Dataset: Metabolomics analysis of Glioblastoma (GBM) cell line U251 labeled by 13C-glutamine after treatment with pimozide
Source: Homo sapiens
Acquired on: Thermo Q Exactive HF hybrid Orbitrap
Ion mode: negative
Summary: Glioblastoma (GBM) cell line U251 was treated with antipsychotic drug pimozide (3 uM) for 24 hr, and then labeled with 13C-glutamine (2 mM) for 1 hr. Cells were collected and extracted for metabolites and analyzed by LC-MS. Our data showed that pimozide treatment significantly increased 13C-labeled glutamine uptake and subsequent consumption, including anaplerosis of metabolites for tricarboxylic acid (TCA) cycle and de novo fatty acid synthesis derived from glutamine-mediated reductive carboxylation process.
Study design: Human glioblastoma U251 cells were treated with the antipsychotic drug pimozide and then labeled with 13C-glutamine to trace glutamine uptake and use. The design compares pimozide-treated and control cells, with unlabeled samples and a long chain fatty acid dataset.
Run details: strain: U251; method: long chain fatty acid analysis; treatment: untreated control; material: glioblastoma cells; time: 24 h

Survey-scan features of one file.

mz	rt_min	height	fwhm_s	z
433.318	12.79	5.8e5	3	1
387.276	12.81	2.4e6	3	1
373.260	12.81	2.0e6	3	1
398.328	12.81	1.2e6	6	1
412.344	12.81	8.4e5	6	-
299.260	12.83	8.7e5	3	1
251.202	12.85	1.4e7	3	1
411.243	12.85	1.3e6	5	1
421.318	12.86	9.4e5	3	1
435.334	12.86	7.8e5	3	1
692.454	12.87	7.2e5	3	1
271.228	12.88	1.7e7	3	1
558.321	12.89	8.0e5	3	1
297.244	12.94	1.3e6	9	1
429.286	12.96	8.0e5	3	1
574.316	12.96	6.7e5	5	1
692.454	12.98	6.0e5	3	1
510.321	13.00	1.0e6	9	-
307.195	13.00	6.7e6	4	1
321.244	13.01	1.9e6	3	1
227.202	13.02	2.4e6	3	1
239.202	13.03	1.5e6	3	1
455.269	13.04	6.7e5	5	-
370.297	13.05	1.8e6	3	1
384.312	13.05	1.1e6	3	1
449.328	13.06	6.0e5	3	1
337.206	13.06	3.9e6	7	-
338.209	13.07	7.0e5	7	-
421.227	13.13	5.5e6	4	1
649.337	13.13	5.6e6	4	1
327.127	13.15	8.2e5	3	1
285.244	13.15	7.3e5	3	1
477.393	13.15	7.3e5	3	-
227.202	13.15	8.9e7	3	1
309.205	13.15	2.6e6	3	1
297.244	13.15	1.5e6	3	1
295.189	13.15	1.4e6	3	1
415.195	13.15	1.0e6	5	-
461.291	13.15	8.2e5	3	1
447.276	13.15	8.2e5	3	1
353.216	13.15	7.9e5	7	-
708.448	13.15	7.9e5	5	1
405.195	13.15	6.9e5	7	-
455.411	13.16	3.6e6	3	1
273.207	13.16	1.3e6	3	-
694.432	13.16	9.5e5	16	1
449.255	13.16	5.9e5	4	1
403.195	13.16	1.2e7	7	1
499.295	13.16	1.5e6	3	1
535.304	13.16	6.1e5	4	-
333.205	13.19	6.2e5	4	-
251.202	13.20	4.6e7	3	1
319.190	13.20	8.0e5	3	1
503.411	13.20	7.0e5	2	1
321.244	13.22	1.1e6	3	1
423.276	13.24	1.6e6	3	1
437.291	13.24	1.3e6	3	1
299.259	13.24	1.9e6	3	1
718.469	13.26	6.8e5	4	-
339.200	13.27	2.7e7	10	1
255.176	13.27	1.9e7	3	1
407.188	13.27	6.7e5	11	1
277.218	13.31	5.9e5	4	-
301.218	13.34	2.1e6	3	1
241.218	13.34	1.0e6	5	1
338.271	13.34	6.9e5	3	-
187.098	13.37	2.2e6	3	1
297.244	13.39	1.3e6	4	1
347.259	13.39	6.6e5	3	1
255.176	13.40	7.6e6	3	1
399.276	13.45	1.0e6	3	1
734.464	13.45	5.9e5	14	1
720.448	13.45	1.1e6	14	1
413.291	13.45	9.0e5	3	1
277.218	13.46	1.8e6	6	1
339.291	13.46	1.6e6	4	-
297.244	13.50	2.4e6	4	-
375.276	13.51	6.4e6	3	1
389.291	13.51	5.5e6	3	1
187.098	13.62	1.4e6	3	1
277.218	13.62	2.5e6	3	1
433.334	13.63	2.0e6	4	1
265.217	13.66	1.4e6	3	1
323.259	13.66	7.6e5	3	1
382.235	13.66	7.4e5	6	-
381.232	13.67	3.7e6	6	-
255.223	13.67	9.7e5	3	-
449.349	13.68	2.8e7	3	1
432.334	13.68	3.3e6	3	-
389.327	13.68	5.9e5	3	1
435.333	13.68	3.5e7	3	1
253.217	13.68	1.7e7	3	1
643.553	13.68	3.6e6	2	1
425.304	13.68	2.7e6	3	1
443.302	13.70	9.0e5	3	1
467.338	13.70	1.2e6	3	1
389.291	13.73	1.0e7	3	1
375.276	13.73	8.5e6	3	1
365.247	13.73	7.3e5	3	1
551.380	13.73	5.8e5	3	1
363.222	13.73	1.7e6	3	1
372.276	13.73	5.8e5	3	1
377.282	13.73	1.1e6	3	-
615.426	13.73	6.4e5	4	1
625.455	13.75	3.5e6	20	-
390.269	13.76	2.6e6	4	1
242.221	13.77	8.9e5	4	1
241.218	13.78	5.4e6	4	-
433.317	13.80	3.1e6	3	1
447.333	13.81	2.2e6	3	1
640.474	13.81	8.7e5	19	-
485.198	13.82	6.7e5	7	1
419.211	13.83	1.6e6	7	1
417.211	13.83	2.7e7	8	1
425.258	13.83	2.7e6	3	1
626.458	13.83	1.3e6	19	-
253.217	13.86	2.7e7	3	1
299.223	13.86	6.9e5	3	-
739.430	13.86	6.4e5	13	1
321.211	13.88	5.9e7	9	1
433.317	13.88	6.3e6	3	1
447.333	13.88	4.4e6	3	1
639.470	13.88	2.3e6	20	-
421.136	13.88	1.4e6	8	1
643.429	13.88	1.3e6	6	-
389.198	13.88	8.9e5	8	1
665.411	13.88	6.0e5	7	1
299.259	13.95	2.3e6	3	1
241.218	13.98	4.4e7	3	1
287.223	13.98	1.1e6	3	1
483.442	13.98	1.1e6	2	1
653.302	13.98	6.3e5	5	1
469.284	13.98	7.9e5	6	1
351.221	14.00	1.9e6	7	1
255.233	14.00	1.6e6	4	1
597.510	14.00	6.1e5	4	1
401.291	14.01	7.9e6	3	1
277.217	14.01	6.7e5	4	1
415.307	14.02	6.0e6	3	1
297.244	14.02	1.5e6	3	1
398.292	14.02	6.1e5	3	1
425.291	14.03	7.9e5	3	1
439.307	14.03	6.0e5	3	-
492.346	14.07	2.2e6	3	1
327.233	14.08	1.7e7	3	1
580.399	14.10	1.1e6	3	1
594.414	14.10	5.9e5	3	1
475.364	14.11	3.9e6	4	1
462.352	14.11	1.5e6	4	1
458.350	14.11	5.9e5	4	1
461.349	14.13	5.4e6	4	-
253.217	14.13	3.4e6	3	1
485.198	14.14	6.9e5	25	1
372.312	14.16	8.1e5	3	1
425.291	14.18	2.3e6	3	1
439.307	14.18	2.0e6	3	1
303.233	14.19	3.1e7	3	1
279.233	14.20	8.8e6	5	1
659.527	14.20	8.7e5	3	1
398.292	14.21	1.3e6	3	-
401.291	14.21	1.5e7	4	1
415.307	14.21	1.4e7	3	1
391.262	14.21	1.3e6	3	1
455.211	14.22	6.2e5	3	-
635.527	14.22	6.0e5	3	1
451.307	14.25	5.8e5	3	1
459.333	14.31	6.0e5	5	1
349.275	14.32	7.0e5	3	1
291.233	14.38	8.6e5	3	1
465.322	14.40	1.1e6	3	-
451.307	14.41	1.6e6	3	1
325.275	14.41	1.1e6	4	1
457.317	14.41	1.9e6	3	1
369.301	14.42	5.9e5	3	1
279.233	14.43	4.1e7	3	-
325.239	14.43	9.7e5	3	1
559.474	14.43	7.3e5	2	1
280.236	14.43	8.3e6	3	1
347.221	14.44	8.2e5	4	-
441.213	14.44	7.8e5	4	1
361.236	14.44	5.8e5	3	-
267.233	14.46	5.3e6	4	1
375.312	14.46	1.3e6	3	1
415.217	14.46	7.8e5	3	1
353.216	14.46	6.7e5	5	1
361.296	14.46	5.8e5	3	-
329.249	14.49	9.3e6	3	1
299.259	14.50	2.0e6	4	1
427.323	14.52	6.1e5	3	-
305.249	14.56	1.1e6	3	1
279.233	14.57	5.6e6	4	1
433.334	14.58	8.6e5	5	1
784.997	14.63	5.8e6	3	1
267.233	14.63	2.6e6	3	1
799.012	14.63	1.5e6	3	-
255.233	14.65	5.1e6	3	1
242.176	14.66	1.2e6	3	1
239.060	14.67	6.3e6	3	-
223.029	14.67	1.4e6	3	-
507.122	14.67	8.1e5	3	1
241.056	14.67	6.5e5	3	-
240.060	14.68	1.2e6	3	-
373.296	14.70	5.2e6	3	1
359.281	14.70	3.8e6	3	1
569.516	14.73	3.8e6	2	1
349.252	14.73	1.2e6	2	1
439.197	14.73	8.0e5	2	1
637.542	14.75	6.7e5	2	1
492.309	14.75	6.2e5	3	-
441.323	14.75	6.1e5	3	1
533.454	14.75	1.3e6	5	-
259.246	14.75	5.9e5	4	-
417.211	14.76	1.4e7	3	1
305.248	14.76	4.9e6	3	1
337.236	14.76	3.4e6	5	-
673.580	14.76	8.5e5	3	-
257.239	14.76	6.2e6	4	-
323.220	14.76	2.0e6	6	-
653.302	14.76	9.3e6	3	1
431.226	14.76	5.3e6	3	1
594.395	14.76	1.6e6	3	1
347.226	14.76	1.6e6	3	-
419.211	14.76	7.8e5	3	1
255.233	14.77	2.9e8	4	1
511.473	14.77	3.1e7	3	1
395.247	14.77	1.2e7	3	1
301.238	14.77	9.5e6	4	1
305.226	14.77	7.9e5	3	-
338.240	14.77	7.7e5	5	-
258.242	14.77	6.1e5	4	-
585.365	14.78	1.6e6	3	1
355.158	14.78	8.4e6	4	1
329.249	14.88	7.5e6	3	1
387.312	14.89	8.6e5	4	1
401.328	14.89	1.7e6	4	1
242.176	14.91	3.3e6	3	1
313.239	14.91	1.4e6	3	-
655.423	14.91	1.3e6	2	1
341.270	14.99	2.5e6	3	-
417.322	15.05	6.4e5	3	1
403.307	15.05	9.0e5	3	1
485.348	15.05	6.2e5	3	1
355.264	15.07	1.9e6	3	1
373.236	15.08	8.9e5	3	1
611.506	15.08	8.1e5	2	1
305.249	15.09	4.1e7	3	1
387.252	15.09	5.8e5	3	1
399.312	15.11	2.2e6	5	-
385.296	15.11	2.2e6	5	1
411.348	15.12	7.5e5	3	1
621.548	15.13	6.6e5	4	1
293.248	15.16	6.5e5	4	1
439.274	15.17	2.3e6	6	1
563.505	15.18	1.1e7	3	1
381.174	15.18	3.9e6	3	1
281.249	15.18	1.5e8	4	1
327.254	15.18	6.3e6	4	1
363.252	15.18	2.0e6	4	1
349.236	15.18	1.7e6	5	1
585.487	15.18	1.1e6	4	1
285.262	15.18	8.2e5	4	1
431.226	15.19	4.5e6	26	1
714.502	15.19	7.1e5	17	1
687.484	15.19	7.0e5	15	1
699.616	15.21	2.3e6	3	1
453.335	15.21	8.7e5	3	1
463.364	15.22	5.1e6	3	1
477.380	15.22	3.9e6	3	1
460.365	15.22	7.0e5	3	-
639.558	15.25	8.0e5	3	1
403.307	15.26	4.8e6	3	1
417.323	15.26	4.4e6	3	1
691.506	15.28	8.6e5	4	-
331.265	15.29	2.5e7	3	1
453.323	15.30	1.1e6	3	1
467.338	15.30	7.6e5	3	1
269.249	15.30	5.5e6	4	1
483.300	15.36	6.4e5	6	-
711.529	15.40	2.0e6	18	1
697.513	15.40	4.0e6	17	1
381.338	15.40	1.1e6	4	1
396.349	15.40	8.6e5	3	1
499.364	15.43	9.2e5	3	1
283.265	15.46	8.3e5	8	-
681.299	15.47	1.3e7	3	1
695.314	15.47	7.3e6	3	1
678.300	15.47	9.1e5	3	-
697.322	15.47	6.8e5	3	-
698.285	15.48	6.0e5	4	1
753.230	15.49	6.7e5	4	1
319.264	15.49	2.1e6	3	1
269.249	15.50	1.4e7	3	1
315.254	15.50	7.3e5	3	1
429.339	15.58	1.4e6	5	1
717.521	15.60	2.1e6	3	1
731.537	15.61	9.9e5	3	1
307.265	15.65	1.1e7	3	1
355.286	15.68	8.4e5	3	1
331.265	15.72	2.7e6	3	1
473.283	15.73	6.1e6	7	1
295.265	15.82	1.9e6	3	1
357.280	15.82	5.0e6	3	1
307.265	15.84	3.4e6	3	1
705.522	15.87	7.0e5	3	1
333.280	15.99	1.5e6	3	-
403.344	15.99	5.8e5	3	1
297.280	16.00	1.4e6	4	1
401.268	16.12	5.8e5	3	-
333.280	16.13	2.9e7	3	1
379.285	16.13	8.3e5	4	1
401.328	16.15	1.1e6	3	1
387.312	16.15	9.1e5	3	1
617.553	16.15	7.4e5	2	1
377.283	16.16	1.8e6	4	1
625.579	16.17	1.4e6	3	1
389.270	16.17	7.2e5	3	1
365.268	16.19	2.2e6	5	-
445.242	16.19	1.4e6	3	1
283.265	16.19	1.5e8	4	1
567.536	16.19	1.6e7	3	1
383.190	16.19	9.7e6	3	1
329.270	16.19	8.2e6	4	1
473.282	16.19	1.3e6	5	1
589.518	16.19	9.4e5	4	1
326.271	16.19	6.8e5	4	1
319.241	16.19	6.2e5	3	-
418.299	16.19	6.1e5	2	1
351.252	16.19	1.8e6	5	-
321.280	16.20	6.7e5	3	1
369.301	16.23	9.2e5	3	1
481.332	16.26	6.1e5	3	1
341.270	16.28	7.7e5	3	1
369.302	16.33	2.6e6	3	1
349.242	16.44	9.2e5	8	1
309.280	16.46	1.5e7	3	1
355.286	16.46	9.6e5	3	1
719.537	16.47	7.1e6	4	1
733.552	16.47	3.4e6	4	1
239.060	16.55	9.3e5	3	-
669.460	16.55	8.1e5	3	1
359.296	16.61	2.8e6	3	1
721.552	16.74	6.3e5	4	1
746.555	16.75	2.6e6	4	-
745.552	16.76	6.0e6	4	-
759.569	16.76	2.8e6	4	1
769.572	16.76	2.8e6	12	1
783.587	16.76	9.2e5	12	1
747.558	16.76	7.5e5	4	-
383.317	16.79	1.3e6	3	1
335.296	16.80	2.2e6	3	1
385.311	16.80	8.1e5	3	1
297.280	16.82	1.5e6	3	1
335.296	16.89	2.0e6	3	1
466.427	16.98	6.7e5	3	1
733.553	17.02	1.9e6	3	1
747.568	17.02	9.1e5	3	1
745.553	17.13	6.7e5	3	1
361.312	17.15	1.4e6	3	1
480.443	17.36	2.0e6	3	1
311.296	17.42	4.3e6	3	1
736.516	17.43	1.1e6	4	1
722.501	17.43	2.6e6	4	1
746.500	17.49	9.7e5	3	1
397.333	17.49	1.5e6	3	1
387.327	17.52	1.5e6	2	1
747.568	17.57	4.1e6	5	1
761.585	17.57	1.8e6	5	1
337.311	17.60	3.1e6	3	1
748.517	17.71	2.3e6	9	1
762.532	17.71	1.0e6	9	1
772.516	17.73	8.3e5	6	1
494.458	17.74	1.8e6	3	1
749.586	17.81	8.4e5	3	1
363.327	17.88	1.0e6	3	1
325.312	17.98	1.4e6	2	1
686.479	17.99	1.1e6	4	1
760.495	17.99	9.7e5	3	1
411.348	18.00	6.9e5	3	1
283.264	18.03	1.0e6	5	1
255.233	18.03	7.7e5	5	1
552.464	18.03	1.8e6	2	1
465.305	18.03	1.3e6	2	1
774.533	18.10	2.1e6	6	1
788.548	18.12	8.8e5	8	-
750.533	18.41	1.5e6	5	1
764.548	18.41	6.9e5	5	1
774.532	18.45	6.1e5	3	1
339.328	18.49	1.7e6	3	1
425.364	18.49	6.1e5	3	1
489.278	18.59	1.2e6	6	1
365.343	18.61	2.4e6	3	1
776.548	18.65	9.4e5	14	1
722.516	19.24	6.0e5	4	1
367.359	19.41	7.0e5	3	-
766.543	19.71	7.0e5	2	1
742.542	19.72	9.6e5	2	1
581.527	19.75	6.3e5	11	1
609.560	20.45	1.5e6	3	1
623.575	20.45	1.1e6	3	1
